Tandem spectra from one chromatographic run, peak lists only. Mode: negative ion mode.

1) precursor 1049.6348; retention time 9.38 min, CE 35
112.985:89 134.061:31 143.066:34 166.977:39 182.880:38 204.230:44 217.774:40 224.249:37 228.231:40 281.246:100 378.976:43 491.054:46 608.646:55 1007.030:45

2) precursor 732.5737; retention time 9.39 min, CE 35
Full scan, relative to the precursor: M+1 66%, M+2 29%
112.985:28 143.970:10 266.843:12 431.518:13 453.806:14 463.286:14 555.337:19 627.518:100 649.242:14 687.434:42 687.575:78 713.539:14

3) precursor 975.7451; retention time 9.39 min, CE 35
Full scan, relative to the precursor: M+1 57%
118.966:8 146.960:19 174.955:37 281.247:100 282.251:12 309.206:13 335.775:8 430.445:8 564.440:8 633.973:8 797.561:17 879.783:9 911.723:20 929.751:11

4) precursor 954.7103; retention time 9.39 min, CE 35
104.101:3 145.890:5 151.036:4 174.040:5 380.784:4 439.751:5 498.045:4 549.400:5 601.416:6 679.375:5 776.549:23 801.574:6 908.644:100 908.739:8

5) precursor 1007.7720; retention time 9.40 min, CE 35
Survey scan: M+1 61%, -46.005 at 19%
109.110:9 119.968:9 125.910:9 140.075:10 156.937:10 201.016:12 206.093:15 281.247:100 315.732:14 476.286:14 683.520:15 969.452:15

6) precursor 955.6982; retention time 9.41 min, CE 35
100.101:3 103.013:4 113.851:4 123.080:5 123.993:5 224.932:6 255.232:17 461.084:8 759.527:8 777.544:38 819.580:21 909.647:100

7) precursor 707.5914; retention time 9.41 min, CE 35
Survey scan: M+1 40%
135.876:87 265.055:100 266.153:90 286.070:92 455.806:98 618.303:94 620.298:93 665.714:88

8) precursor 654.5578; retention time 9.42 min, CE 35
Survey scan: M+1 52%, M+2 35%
91.219:5 101.429:5 156.372:6 173.404:100 173.413:22 389.684:5

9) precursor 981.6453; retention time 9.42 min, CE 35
112.985:53 170.974:38 184.141:38 255.232:84 281.247:81 393.358:46 558.483:50 628.108:42 631.068:40 682.763:42 789.624:42 835.573:47 920.148:47 935.669:100

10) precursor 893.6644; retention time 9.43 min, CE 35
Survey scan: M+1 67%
104.102:51 129.087:60 136.137:60 175.793:72 197.904:79 198.096:73 223.058:69 253.233:97 254.838:81 261.012:94 282.906:88 282.929:74 283.264:92 562.646:100

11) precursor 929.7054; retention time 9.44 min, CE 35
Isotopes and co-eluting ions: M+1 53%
126.041:61 126.834:81 132.021:73 132.026:62 133.909:67 241.237:99 269.845:83 372.236:100 470.942:100 894.310:92

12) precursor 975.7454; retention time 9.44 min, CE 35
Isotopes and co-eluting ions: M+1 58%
149.815:8 250.126:10 281.247:100 291.195:10 293.139:10 299.080:9 309.205:9 411.350:9 754.108:11 779.548:11 797.570:10 911.729:16

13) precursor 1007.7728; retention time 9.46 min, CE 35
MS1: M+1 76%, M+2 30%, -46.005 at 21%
114.921:9 158.182:14 178.131:15 281.247:100 367.889:18 394.236:15 417.057:15 428.191:15 473.780:16 534.656:15 635.521:17 648.731:21 650.683:17

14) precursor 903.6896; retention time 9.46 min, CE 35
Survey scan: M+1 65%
93.736:5 95.710:5 122.292:7 127.381:6 133.378:7 138.853:7 139.610:8 161.396:8 166.882:8 173.403:100 173.412:43

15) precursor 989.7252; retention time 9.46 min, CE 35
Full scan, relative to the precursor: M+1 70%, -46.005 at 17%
102.025:9 104.982:9 122.094:14 151.039:14 159.064:16 255.232:47 281.247:100 283.080:15 329.772:15 343.041:18 683.369:18 839.879:17 943.786:61

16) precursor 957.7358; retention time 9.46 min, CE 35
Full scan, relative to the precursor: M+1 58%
96.861:14 110.037:20 139.841:24 147.869:24 148.100:24 156.115:26 254.322:30 281.245:32 476.654:30 746.945:35 779.536:49 821.581:42 911.644:100

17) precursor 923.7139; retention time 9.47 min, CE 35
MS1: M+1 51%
98.942:28 100.945:30 121.070:34 130.050:34 142.847:35 178.070:42 225.895:50 239.229:42 239.963:46 255.231:100 283.035:49 356.366:49 559.233:52 746.186:50

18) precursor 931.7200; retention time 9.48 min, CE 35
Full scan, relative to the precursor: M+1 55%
98.018:8 113.150:9 162.033:14 177.836:13 196.826:16 237.794:13 298.208:14 595.774:15 663.801:17 669.463:14 777.554:31 795.561:100 867.597:23

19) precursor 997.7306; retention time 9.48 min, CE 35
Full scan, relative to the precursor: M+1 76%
101.878:7 157.146:11 213.091:18 246.121:11 269.189:15 281.247:100 313.180:34 331.190:30 492.361:15 503.795:14 704.101:14 819.583:76 826.084:13 933.715:21

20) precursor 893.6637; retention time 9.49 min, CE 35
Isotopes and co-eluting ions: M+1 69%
98.132:41 111.004:49 135.177:53 183.846:76 188.917:79 583.039:90 820.577:82 831.669:100

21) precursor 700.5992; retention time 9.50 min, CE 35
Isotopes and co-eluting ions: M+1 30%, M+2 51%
89.105:51 399.355:58 407.803:50 417.985:58 434.225:49 473.460:53 522.344:100 582.659:60 646.441:55 654.449:77 672.881:52 700.602:94

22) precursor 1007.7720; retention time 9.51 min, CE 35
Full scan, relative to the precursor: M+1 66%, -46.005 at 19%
114.850:19 156.972:23 172.060:22 179.856:24 276.318:31 281.248:100 305.930:26 350.691:29 439.857:36 862.176:32 909.329:38

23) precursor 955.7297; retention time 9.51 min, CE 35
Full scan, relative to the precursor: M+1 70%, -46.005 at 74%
184.014:5 237.945:6 245.199:5 342.707:6 385.805:5 489.550:6 567.710:5 662.159:5 713.365:5 777.542:42 802.581:6 819.581:29 891.627:6 909.646:100

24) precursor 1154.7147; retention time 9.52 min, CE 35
130.850:64 133.079:66 222.792:69 260.784:72 316.845:94 415.116:73 449.901:79 572.964:98 697.978:87 733.780:79 751.104:80 821.397:79 821.574:76 972.735:100

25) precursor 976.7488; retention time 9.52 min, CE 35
97.106:19 103.978:18 106.978:19 115.032:22 174.819:29 208.878:27 235.138:31 281.247:100 289.012:33 336.742:38 630.599:33 637.174:31 934.160:35 948.882:35

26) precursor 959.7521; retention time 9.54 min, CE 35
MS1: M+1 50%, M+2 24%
98.880:37 141.126:52 164.974:66 225.738:65 289.192:74 321.671:74 422.076:73 449.773:69 645.401:88 655.126:89 688.569:86 690.569:74 746.234:100 802.301:85

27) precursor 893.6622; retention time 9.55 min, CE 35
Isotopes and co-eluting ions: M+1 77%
94.914:38 99.908:44 126.114:56 131.933:56 172.923:77 263.139:77 375.893:89 404.101:100 432.080:85

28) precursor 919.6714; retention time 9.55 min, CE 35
97.081:1 100.933:3 113.107:1 122.079:1 130.149:2 145.063:1 156.063:2 170.166:2 210.207:2 315.362:2 609.504:3 741.604:100 759.610:3 873.699:42

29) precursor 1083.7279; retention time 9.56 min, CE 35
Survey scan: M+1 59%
112.985:52 119.844:22 148.166:27 163.983:28 165.907:28 178.055:30 226.010:26 243.956:33 313.846:31 677.276:44 691.874:38 908.645:100 959.775:34 972.736:89

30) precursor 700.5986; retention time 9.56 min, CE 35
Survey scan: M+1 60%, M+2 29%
85.031:40 123.136:46 149.128:41 196.937:48 469.462:52 522.345:73 531.957:46 654.444:100

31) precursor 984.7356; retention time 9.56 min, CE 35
129.136:36 129.142:38 208.194:49 209.258:53 227.892:48 246.061:50 255.232:100 281.247:97 307.329:55 344.770:61 367.752:50 444.434:61 551.304:69 581.847:70

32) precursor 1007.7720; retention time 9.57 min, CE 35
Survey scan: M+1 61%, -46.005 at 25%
113.930:25 115.035:23 281.247:100 328.085:47 450.803:40 858.101:47 943.794:64

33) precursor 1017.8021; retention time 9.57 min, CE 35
104.135:8 107.050:7 115.111:8 142.035:10 281.247:100 825.665:14 853.651:23 908.875:13 953.739:19 996.214:16

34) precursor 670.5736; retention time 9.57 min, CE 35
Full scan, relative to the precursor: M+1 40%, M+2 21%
108.107:75 128.855:75 315.751:74 350.360:100 405.164:71 424.753:74 464.106:90 554.999:78

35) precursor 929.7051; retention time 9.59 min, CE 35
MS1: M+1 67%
404.664:78 456.956:75 511.959:82 786.066:100

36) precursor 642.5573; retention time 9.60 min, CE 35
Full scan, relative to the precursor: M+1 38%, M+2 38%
198.021:9 203.771:8 264.815:10 318.239:9 463.273:17 464.274:68 506.321:83 580.341:11 596.370:100 642.556:12

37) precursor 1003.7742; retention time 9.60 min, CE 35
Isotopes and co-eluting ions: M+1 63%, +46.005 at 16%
101.965:19 102.999:18 140.131:29 150.076:28 151.127:26 155.999:29 238.223:32 281.247:49 336.304:36 479.103:40 605.209:38 693.581:42 694.492:48 941.780:100

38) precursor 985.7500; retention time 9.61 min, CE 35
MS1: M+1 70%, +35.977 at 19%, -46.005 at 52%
106.931:25 107.975:29 115.964:30 122.928:34 125.141:26 281.247:100 405.847:52 974.728:57 985.759:86

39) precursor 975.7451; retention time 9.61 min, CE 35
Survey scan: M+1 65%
100.035:16 133.924:18 145.905:23 173.004:25 181.126:23 189.244:26 193.929:25 256.155:27 281.247:100 338.037:29 344.024:30 421.016:36 679.843:31 701.259:37

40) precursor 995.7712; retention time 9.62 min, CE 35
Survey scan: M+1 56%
112.985:75 119.120:13 163.002:17 165.066:13 180.971:18 255.231:21 281.247:100 283.262:43 505.131:19 541.253:19 752.396:18 799.665:74 812.811:21 926.207:19

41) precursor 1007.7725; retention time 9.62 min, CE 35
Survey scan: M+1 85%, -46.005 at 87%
177.975:62 252.906:63 281.247:77 332.998:67 402.340:72 563.323:72 725.189:82 766.037:100 943.586:86

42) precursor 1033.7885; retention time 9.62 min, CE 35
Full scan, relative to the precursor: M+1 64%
103.109:51 106.861:54 112.985:69 232.839:76 267.219:87 291.139:79 306.371:78 351.263:86 443.476:100 492.370:84 897.567:95 930.192:91

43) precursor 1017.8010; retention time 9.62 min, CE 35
162.204:13 162.851:13 255.233:26 281.247:100 283.263:14 315.119:14 358.232:14 364.241:13 418.079:13 561.918:15 591.125:13 825.657:23 853.650:13 992.049:16

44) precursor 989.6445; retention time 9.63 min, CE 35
146.960:51 153.827:7 162.895:8 163.794:7 174.955:100 255.231:14 280.231:9 281.248:13 338.391:8 387.651:9 654.534:11 895.045:9 943.782:17 973.440:13

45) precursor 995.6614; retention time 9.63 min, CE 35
112.985:87 142.940:7 144.836:7 167.799:9 168.042:9 173.017:8 180.972:19 223.146:10 281.247:47 283.263:21 354.416:10 690.052:12 799.667:100 887.617:11

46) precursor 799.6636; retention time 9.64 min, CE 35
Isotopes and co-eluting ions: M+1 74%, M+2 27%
105.855:29 135.929:48 198.186:50 212.754:50 224.014:52 259.050:51 279.987:58 284.982:56 621.399:92 623.864:63 773.979:71 799.667:100

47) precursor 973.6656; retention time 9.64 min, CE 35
233.946:11 255.232:14 281.247:44 333.795:11 381.655:12 410.267:11 418.923:13 635.792:11 777.552:50 794.555:20 795.560:100 909.638:26 924.398:12 927.727:16

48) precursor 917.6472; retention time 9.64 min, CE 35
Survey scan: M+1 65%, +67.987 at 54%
93.859:11 102.942:14 102.956:50 244.124:20 796.067:27 799.667:100

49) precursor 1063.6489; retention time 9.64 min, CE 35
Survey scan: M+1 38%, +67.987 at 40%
103.900:18 112.985:100 118.140:24 143.091:26 162.029:32 177.932:29 180.972:30 743.021:39 843.025:34

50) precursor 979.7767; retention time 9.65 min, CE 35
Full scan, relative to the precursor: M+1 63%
111.908:7 128.004:8 164.926:14 281.247:17 356.239:11 520.187:11 769.809:14 801.563:17 869.953:14 933.666:100

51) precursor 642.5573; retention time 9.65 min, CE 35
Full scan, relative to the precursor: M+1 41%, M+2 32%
144.067:9 167.191:8 212.128:9 313.791:10 463.272:27 464.240:14 464.274:55 481.553:10 505.318:10 506.322:70 596.371:100

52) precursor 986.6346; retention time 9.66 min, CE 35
114.014:53 207.858:76 333.027:81 451.421:89 982.121:100

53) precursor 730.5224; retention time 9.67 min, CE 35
375.240:9 427.478:3 447.279:4 462.288:72 480.297:5 489.327:5 552.339:76 558.414:13 594.386:63 612.397:4 643.605:3 684.436:100 684.955:3 730.527:6

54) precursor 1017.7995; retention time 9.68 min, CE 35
99.962:21 103.882:18 203.863:30 255.231:55 268.079:35 281.247:100 283.262:44 340.978:35 396.118:35 403.188:34 441.361:33 953.731:41

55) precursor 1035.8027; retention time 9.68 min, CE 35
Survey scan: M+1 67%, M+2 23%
112.985:47 116.841:39 129.101:42 152.916:50 185.072:64 241.145:59 281.246:100 289.287:65 458.185:71 525.433:70 559.481:77 716.602:68 772.895:62 967.726:62

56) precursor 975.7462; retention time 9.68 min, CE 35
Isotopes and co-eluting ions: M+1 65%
110.018:22 118.878:21 118.916:21 125.100:24 270.738:28 281.247:100 283.264:35 299.341:33 325.719:34 333.351:28 492.295:29 726.554:30 779.548:37 797.561:51

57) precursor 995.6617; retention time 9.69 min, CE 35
112.985:100 180.972:13 230.988:9 281.247:32 283.264:13 338.291:11 405.150:10 487.227:9 601.534:10 616.557:9 693.905:10 785.074:10 799.667:68 848.508:11

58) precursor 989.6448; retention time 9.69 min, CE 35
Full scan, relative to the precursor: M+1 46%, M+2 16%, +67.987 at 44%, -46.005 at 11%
146.872:6 146.960:50 174.955:100 184.174:7 242.239:7 281.248:13 315.738:7 331.773:8 339.372:7 375.060:8 378.415:7 420.895:8 804.745:8 943.783:21

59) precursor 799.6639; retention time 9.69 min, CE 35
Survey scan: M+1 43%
204.993:37 323.028:37 339.290:42 353.170:38 423.432:37 435.136:47 436.463:38 451.862:39 453.545:40 495.378:38 553.246:36 621.405:100 753.502:61 799.670:49

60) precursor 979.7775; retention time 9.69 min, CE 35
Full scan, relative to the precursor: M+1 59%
164.926:10 259.049:9 281.247:22 282.251:9 290.292:10 349.846:9 390.295:10 430.226:9 543.050:10 565.836:11 709.786:9 856.158:12 933.668:100 953.155:10

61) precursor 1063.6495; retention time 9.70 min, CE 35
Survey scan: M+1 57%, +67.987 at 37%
110.568:4 112.985:16 114.318:3 114.853:4 127.314:4 136.409:5 152.586:5 173.407:100 298.621:6

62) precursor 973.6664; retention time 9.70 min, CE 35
281.247:36 308.204:19 347.265:20 353.959:27 395.472:21 546.736:22 643.230:26 777.550:77 794.556:35 795.560:100 909.636:23 927.725:33 953.625:21 968.632:20

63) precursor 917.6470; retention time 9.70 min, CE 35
102.956:70 108.992:35 146.186:43 158.079:40 171.893:41 194.772:40 227.865:45 291.110:53 359.216:56 574.936:53 608.516:51 611.508:62 777.109:59 799.664:100

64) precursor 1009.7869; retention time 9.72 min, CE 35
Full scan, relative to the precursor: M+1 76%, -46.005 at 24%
159.181:39 163.142:33 191.073:38 192.824:40 202.212:37 202.765:38 255.231:71 281.248:100 330.946:42 436.326:42 917.242:48 952.064:50

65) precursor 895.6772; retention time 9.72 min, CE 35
254.979:18 265.874:17 278.225:15 320.380:16 384.092:17 402.795:18 412.918:16 504.653:17 550.754:17 566.925:19 662.498:20 682.642:22 759.521:35 849.574:100

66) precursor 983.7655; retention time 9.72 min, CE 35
109.112:42 126.930:45 127.841:46 128.139:44 255.231:99 394.905:77 490.730:100 543.435:81 838.338:73 841.927:95 937.676:84

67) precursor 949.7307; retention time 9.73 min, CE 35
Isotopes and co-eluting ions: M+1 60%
99.028:17 100.964:22 112.926:24 162.028:33 176.895:28 255.232:85 281.247:100 284.708:34 291.194:38 309.205:37 413.507:44 885.706:47 885.867:38

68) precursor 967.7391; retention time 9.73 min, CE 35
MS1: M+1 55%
137.026:25 181.022:29 230.959:30 255.232:100 281.247:81 343.162:40 472.757:30 499.770:35 631.828:33 812.610:34

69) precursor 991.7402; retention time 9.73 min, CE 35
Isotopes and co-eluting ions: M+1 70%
174.955:17 208.165:12 243.121:12 255.232:34 281.247:100 283.262:41 313.716:15 405.926:15 482.367:11 495.214:16 517.744:12 654.844:14 869.683:20 935.144:14

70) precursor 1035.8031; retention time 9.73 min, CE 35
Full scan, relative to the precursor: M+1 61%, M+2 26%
108.911:26 116.057:23 221.774:45 281.246:100 337.942:39 606.980:39 703.701:42 765.358:44

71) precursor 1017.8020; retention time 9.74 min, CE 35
144.159:8 173.132:8 173.799:12 193.122:11 200.974:10 255.232:20 269.763:10 281.247:100 283.263:17 307.155:9 468.189:10 635.019:12 825.658:22 864.799:15

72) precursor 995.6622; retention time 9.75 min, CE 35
112.985:40 208.092:23 251.785:25 266.036:30 281.247:69 283.263:100 318.162:26 335.240:28 388.286:28 407.702:26 416.330:31 708.121:30 799.668:47 857.560:32

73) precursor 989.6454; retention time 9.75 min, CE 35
146.960:54 158.864:40 174.955:100 281.248:54 333.233:43 674.036:51 943.787:82 981.629:49

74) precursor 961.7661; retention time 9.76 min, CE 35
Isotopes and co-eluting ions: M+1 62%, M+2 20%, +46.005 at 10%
198.203:71 281.247:82 300.740:80 426.372:92 655.443:88 702.471:80 811.922:100 843.642:81

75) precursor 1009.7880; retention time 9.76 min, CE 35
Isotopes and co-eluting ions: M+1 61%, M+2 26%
120.855:21 133.981:25 144.861:26 255.232:62 281.247:100 283.263:36 286.272:32 363.113:33 802.628:35

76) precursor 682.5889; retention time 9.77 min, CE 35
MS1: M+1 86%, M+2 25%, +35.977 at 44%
81.260:11 124.802:11 126.472:11 156.178:13 173.402:100 173.411:74 382.185:11

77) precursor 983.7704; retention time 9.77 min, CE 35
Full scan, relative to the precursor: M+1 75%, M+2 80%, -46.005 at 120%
116.007:42 124.143:54 126.963:52 140.178:46 149.882:53 155.116:50 166.022:56 255.232:78 281.247:100 345.334:66 701.423:82 917.394:79

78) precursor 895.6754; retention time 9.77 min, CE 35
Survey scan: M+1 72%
142.063:10 244.269:15 415.067:16 509.382:15 542.188:14 558.533:15 617.488:15 849.574:100

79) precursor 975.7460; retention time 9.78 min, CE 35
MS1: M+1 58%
97.939:12 104.013:16 128.150:18 128.961:17 136.052:19 281.247:100 291.197:28 351.688:25 825.815:31

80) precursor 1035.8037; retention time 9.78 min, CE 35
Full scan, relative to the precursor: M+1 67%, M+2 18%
121.849:44 131.068:52 132.130:48 281.247:100 335.353:69 355.112:69 384.862:69 470.539:77 479.393:77 821.525:75 864.041:67 869.264:84

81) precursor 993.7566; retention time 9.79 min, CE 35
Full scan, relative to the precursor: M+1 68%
110.000:11 121.948:9 281.247:100 283.263:84 494.295:14 731.173:16 829.653:27 918.499:16

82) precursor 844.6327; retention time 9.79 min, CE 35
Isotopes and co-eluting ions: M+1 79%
103.979:44 153.184:57 214.160:67 237.214:72 316.669:84 449.776:100 478.443:77 602.862:99 683.822:93 720.691:75

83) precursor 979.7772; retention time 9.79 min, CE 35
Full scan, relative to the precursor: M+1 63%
170.800:12 204.132:11 214.052:12 222.219:13 225.971:14 242.986:12 281.248:24 330.117:13 342.651:14 376.910:14 387.925:12 801.568:19 903.627:14 933.666:100

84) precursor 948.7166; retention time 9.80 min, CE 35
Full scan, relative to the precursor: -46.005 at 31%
136.899:55 211.035:73 233.928:71 390.869:87 522.147:79 632.993:88 902.721:100

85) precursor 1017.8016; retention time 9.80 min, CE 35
116.040:15 136.866:14 151.829:19 166.085:18 179.857:20 214.043:23 239.124:22 255.231:37 281.247:100 288.172:22 408.662:29 431.110:26 497.248:25

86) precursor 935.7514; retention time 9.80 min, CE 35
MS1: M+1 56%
98.926:45 100.089:46 127.896:51 144.822:70 164.838:67 219.880:75 220.025:66 292.316:82 443.994:85 539.251:90 648.529:100 825.314:85

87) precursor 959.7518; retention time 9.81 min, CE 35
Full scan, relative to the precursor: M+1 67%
96.051:37 102.891:47 194.882:69 564.209:92 736.114:87 959.759:100

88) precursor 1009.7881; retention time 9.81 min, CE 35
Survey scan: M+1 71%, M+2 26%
102.956:17 108.971:17 111.132:16 122.020:17 152.172:20 242.766:25 255.232:73 264.819:28 269.174:33 281.247:100 309.699:25 618.444:26 648.778:28 976.270:30

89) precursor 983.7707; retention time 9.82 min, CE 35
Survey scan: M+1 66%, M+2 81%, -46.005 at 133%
104.070:48 114.984:62 123.017:67 124.150:68 196.997:75 203.160:80 220.779:73 745.054:100

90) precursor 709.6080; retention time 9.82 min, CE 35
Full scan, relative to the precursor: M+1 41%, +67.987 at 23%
94.009:54 112.986:100 129.927:63 177.851:62 318.931:65 446.548:60

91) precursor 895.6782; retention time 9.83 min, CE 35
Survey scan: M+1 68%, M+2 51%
119.154:10 166.164:13 368.432:15 384.227:15 457.160:16 503.479:14 797.195:14 849.574:100

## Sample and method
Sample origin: Homo sapiens
Instrument: Obitrap ID-X Tribrid
Clinical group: deceased body donor
Decomposition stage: Fresh
Method: HILIC, negative ESI, metabolomics
Material: tibial bone
Time: 2-10 days (fresh, pre-placement)
Study: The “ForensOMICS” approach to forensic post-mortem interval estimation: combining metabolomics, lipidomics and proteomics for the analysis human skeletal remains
